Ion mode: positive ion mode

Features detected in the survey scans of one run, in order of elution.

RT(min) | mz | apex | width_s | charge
15.21 | 601.398 | 2.0e1 | 4 | -
15.21 | 492.448 | 1.8e1 | 8 | -
15.22 | 599.403 | 6.8e1 | 5 | -
15.22 | 618.427 | 3.3e1 | 5 | -
15.22 | 590.556 | 2.8e1 | 8 | -
15.22 | 447.249 | 2.6e1 | 6 | -
15.22 | 649.389 | 2.5e1 | 7 | -
15.22 | 927.228 | 1.9e1 | 4 | -
15.22 | 286.902 | 1.7e1 | 4 | -
15.23 | 616.405 | 5.1e1 | 6 | -
15.23 | 871.492 | 5.1e1 | 5 | -
15.23 | 538.524 | 4.8e1 | 10 | -
15.23 | 543.188 | 4.7e1 | 10 | -
15.23 | 165.989 | 4.5e1 | 11 | -
15.23 | 636.640 | 3.3e1 | 6 | -
15.23 | 592.561 | 3.3e1 | 14 | -
15.23 | 369.294 | 2.8e1 | 4 | -
15.23 | 579.557 | 2.2e1 | 13 | -
15.23 | 317.202 | 2.1e1 | 4 | -
15.23 | 621.591 | 1.6e1 | 7 | -
15.23 | 992.516 | 1.6e1 | 4 | -
15.23 | 539.535 | 1.6e1 | 4 | -
15.24 | 186.980 | 5.7e1 | 19 | -
15.24 | 633.609 | 1.7e1 | 7 | -
15.24 | 686.646 | 1.6e1 | 3 | -
15.25 | 223.987 | 4.8e1 | 9 | -
15.25 | 554.549 | 3.2e1 | 8 | -
15.25 | 684.136 | 1.6e1 | 5 | -
15.26 | 101.071 | 6.5e1 | 21 | -
15.26 | 544.480 | 1.6e1 | 6 | -
15.26 | 536.508 | 4.5e1 | 19 | -
15.26 | 266.120 | 4.1e1 | 6 | -
15.26 | 562.524 | 3.7e1 | 8 | -
15.26 | 604.568 | 3.6e1 | 13 | -
15.26 | 638.648 | 3.3e1 | 6 | -
15.26 | 296.129 | 2.9e1 | 4 | -
15.26 | 602.562 | 2.5e1 | 6 | -
15.26 | 498.499 | 2.5e1 | 3 | -
15.27 | 829.496 | 8.0e1 | 5 | 1
15.27 | 314.278 | 6.0e1 | 8 | -
15.27 | 824.531 | 5.3e1 | 6 | -
15.27 | 449.266 | 4.1e1 | 3 | -
15.27 | 522.491 | 3.9e1 | 4 | -
15.27 | 548.508 | 3.8e1 | 4 | -
15.27 | 540.533 | 3.4e1 | 4 | -
15.27 | 338.338 | 2.4e1 | 7 | -
15.27 | 969.561 | 2.0e1 | 5 | -
15.27 | 630.587 | 1.8e1 | 7 | -
15.28 | 182.963 | 5.9e1 | 22 | -
15.28 | 591.556 | 2.2e1 | 4 | -
15.29 | 576.544 | 3.8e1 | 6 | -
15.29 | 245.881 | 3.8e1 | 7 | -
15.29 | 265.109 | 2.8e1 | 5 | -
15.29 | 825.565 | 2.4e1 | 6 | -
15.29 | 530.339 | 2.4e1 | 4 | -
15.30 | 272.118 | 4.3e1 | 3 | -
15.30 | 606.590 | 3.5e1 | 4 | -
15.30 | 578.561 | 3.5e1 | 3 | -
15.30 | 596.600 | 3.1e1 | 6 | -
15.30 | 100.960 | 2.7e1 | 6 | -
15.30 | 676.642 | 1.9e1 | 7 | -
15.31 | 101.010 | 3.9e1 | 27 | -
15.31 | 512.504 | 2.9e1 | 4 | -
15.31 | 616.577 | 2.6e1 | 6 | -
15.31 | 553.524 | 2.2e1 | 7 | -
15.31 | 470.469 | 1.6e1 | 8 | -
15.31 | 553.544 | 3.1e1 | 7 | -
15.31 | 539.185 | 2.6e1 | 8 | -
15.31 | 600.545 | 2.5e1 | 5 | -
15.31 | 621.598 | 2.5e1 | 5 | -
15.31 | 586.522 | 2.2e1 | 6 | -
15.31 | 504.446 | 2.0e1 | 11 | -
15.32 | 142.990 | 4.4e1 | 11 | -
15.32 | 485.278 | 4.2e1 | 6 | -
15.32 | 393.204 | 3.5e1 | 5 | -
15.32 | 618.585 | 3.1e1 | 6 | -
15.32 | 651.650 | 2.0e1 | 3 | -
15.33 | 622.618 | 4.2e1 | 17 | -
15.33 | 138.978 | 3.6e1 | 15 | -
15.33 | 602.547 | 2.7e1 | 5 | -
15.33 | 182.187 | 2.3e1 | 5 | -
15.33 | 666.670 | 2.0e1 | 5 | -
15.33 | 603.563 | 1.6e1 | 3 | -
15.33 | 665.666 | 1.6e1 | 4 | -
15.34 | 395.201 | 2.3e1 | 4 | -
15.34 | 554.441 | 1.9e1 | 5 | -
15.35 | 636.629 | 3.4e1 | 8 | -
15.35 | 494.456 | 2.9e1 | 7 | 3
15.35 | 531.260 | 2.5e1 | 6 | -
15.35 | 523.241 | 2.0e1 | 3 | -
15.35 | 580.204 | 1.9e1 | 6 | -
15.35 | 443.326 | 1.8e1 | 4 | -
15.36 | 615.249 | 6.2e1 | 3 | -
15.36 | 641.249 | 4.0e1 | 4 | -
15.36 | 549.513 | 2.6e1 | 8 | -
15.37 | 441.316 | 6.1e1 | 6 | -
15.37 | 186.978 | 5.8e1 | 15 | -
15.37 | 625.256 | 3.5e1 | 4 | 1
15.37 | 615.401 | 3.5e1 | 6 | -
15.37 | 554.560 | 3.5e1 | 3 | 1
15.37 | 616.234 | 3.2e1 | 4 | -
15.37 | 535.494 | 2.5e1 | 8 | -
15.37 | 117.959 | 2.2e1 | 11 | -
15.37 | 539.525 | 2.1e1 | 4 | -
15.37 | 866.541 | 2.0e1 | 6 | -
15.37 | 527.526 | 1.9e1 | 6 | -
15.37 | 617.409 | 8.2e1 | 6 | -
15.37 | 245.877 | 4.1e1 | 8 | -
15.37 | 588.541 | 3.0e1 | 5 | -
15.37 | 662.655 | 2.7e1 | 11 | -
15.38 | 564.538 | 4.5e1 | 7 | -
15.38 | 608.601 | 4.3e1 | 10 | -
15.38 | 540.547 | 4.1e1 | 6 | -
15.39 | 550.527 | 5.3e1 | 10 | -
15.39 | 284.908 | 3.3e1 | 3 | -
15.39 | 534.498 | 3.1e1 | 7 | -
15.39 | 146.980 | 3.1e1 | 8 | -
15.39 | 638.622 | 2.7e1 | 6 | -
15.39 | 651.636 | 2.5e1 | 7 | -
15.39 | 481.300 | 2.1e1 | 5 | -
15.39 | 715.186 | 2.1e1 | 11 | -
15.40 | 548.512 | 4.5e1 | 13 | -
15.40 | 223.987 | 4.3e1 | 5 | -
15.40 | 574.524 | 3.5e1 | 20 | -
15.40 | 481.314 | 2.2e1 | 5 | -
15.41 | 538.525 | 4.7e1 | 8 | -
15.41 | 508.268 | 4.2e1 | 8 | -
15.41 | 506.453 | 2.3e1 | 7 | -
15.41 | 401.282 | 1.8e1 | 5 | -
15.42 | 524.513 | 5.1e1 | 8 | -
15.42 | 592.573 | 4.8e1 | 10 | -
15.42 | 286.903 | 2.1e1 | 3 | -
15.42 | 124.966 | 1.6e1 | 9 | -
15.42 | 526.525 | 3.6e1 | 7 | -
15.42 | 650.639 | 3.1e1 | 13 | -
15.42 | 567.557 | 2.8e1 | 4 | -
15.42 | 156.992 | 1.7e1 | 15 | -
15.43 | 578.549 | 4.7e1 | 8 | -
15.43 | 284.913 | 3.5e1 | 7 | -
15.43 | 565.544 | 3.4e1 | 6 | -
15.43 | 537.509 | 2.6e1 | 8 | -
15.43 | 110.018 | 1.9e1 | 11 | -
15.43 | 561.510 | 1.9e1 | 3 | -
15.43 | 640.640 | 1.7e1 | 6 | -
15.44 | 552.537 | 5.3e1 | 6 | -
15.44 | 550.517 | 5.0e1 | 3 | -
15.44 | 317.278 | 3.4e1 | 4 | -
15.44 | 146.985 | 3.1e1 | 3 | -
15.44 | 482.451 | 3.0e1 | 5 | -
15.44 | 674.645 | 2.3e1 | 3 | -
15.44 | 672.627 | 2.1e1 | 6 | -
15.44 | 635.611 | 1.9e1 | 10 | -
15.45 | 141.985 | 7.9e1 | 6 | -
15.45 | 145.955 | 5.2e1 | 12 | -
15.45 | 566.561 | 4.5e1 | 9 | -
15.45 | 590.552 | 3.9e1 | 5 | -
15.45 | 648.642 | 3.6e1 | 6 | -
15.45 | 534.488 | 3.4e1 | 7 | -
15.45 | 508.471 | 3.2e1 | 4 | -
15.45 | 614.548 | 2.6e1 | 3 | -
15.45 | 574.512 | 2.6e1 | 5 | -
15.45 | 138.980 | 2.4e1 | 8 | -
15.45 | 457.346 | 2.1e1 | 3 | -
15.46 | 622.618 | 4.2e1 | 17 | -
15.46 | 632.605 | 4.1e1 | 20 | -
15.46 | 563.525 | 3.1e1 | 5 | -
15.46 | 494.471 | 2.5e1 | 4 | -
15.46 | 556.567 | 1.7e1 | 3 | -
15.46 | 183.967 | 1.6e1 | 7 | -
15.47 | 606.579 | 4.3e1 | 11 | -
15.47 | 147.942 | 1.6e1 | 6 | -
15.48 | 593.553 | 2.7e1 | 7 | -
15.48 | 514.522 | 1.7e1 | 5 | -
15.48 | 733.438 | 7.9e1 | 3 | 1
15.48 | 245.879 | 3.4e1 | 11 | -
15.48 | 534.500 | 3.4e1 | 4 | -
15.48 | 678.669 | 2.7e1 | 4 | -
15.48 | 619.582 | 2.1e1 | 4 | -
15.48 | 117.962 | 1.7e1 | 3 | -
15.49 | 632.591 | 4.1e1 | 4 | -
15.49 | 522.495 | 4.1e1 | 7 | 1
15.49 | 467.269 | 2.9e1 | 6 | -
15.49 | 484.478 | 2.8e1 | 4 | -
15.49 | 927.214 | 2.3e1 | 6 | -
15.49 | 103.957 | 2.1e1 | 23 | -
15.49 | 528.538 | 1.7e1 | 4 | -
15.49 | 617.405 | 1.7e1 | 4 | -
15.50 | 624.627 | 4.3e1 | 4 | -
15.50 | 520.480 | 2.9e1 | 5 | -
15.50 | 599.412 | 2.7e1 | 4 | -
15.50 | 567.546 | 2.5e1 | 6 | -
15.50 | 535.482 | 2.2e1 | 7 | -
15.50 | 525.515 | 2.1e1 | 6 | -
15.50 | 494.806 | 2.0e1 | 13 | -
15.51 | 664.650 | 3.2e1 | 4 | -
15.51 | 628.561 | 2.9e1 | 6 | -
15.51 | 731.414 | 2.4e1 | 7 | -
15.51 | 675.632 | 2.1e1 | 5 | -
15.51 | 506.457 | 1.9e1 | 4 | -
15.51 | 556.558 | 1.9e1 | 4 | -
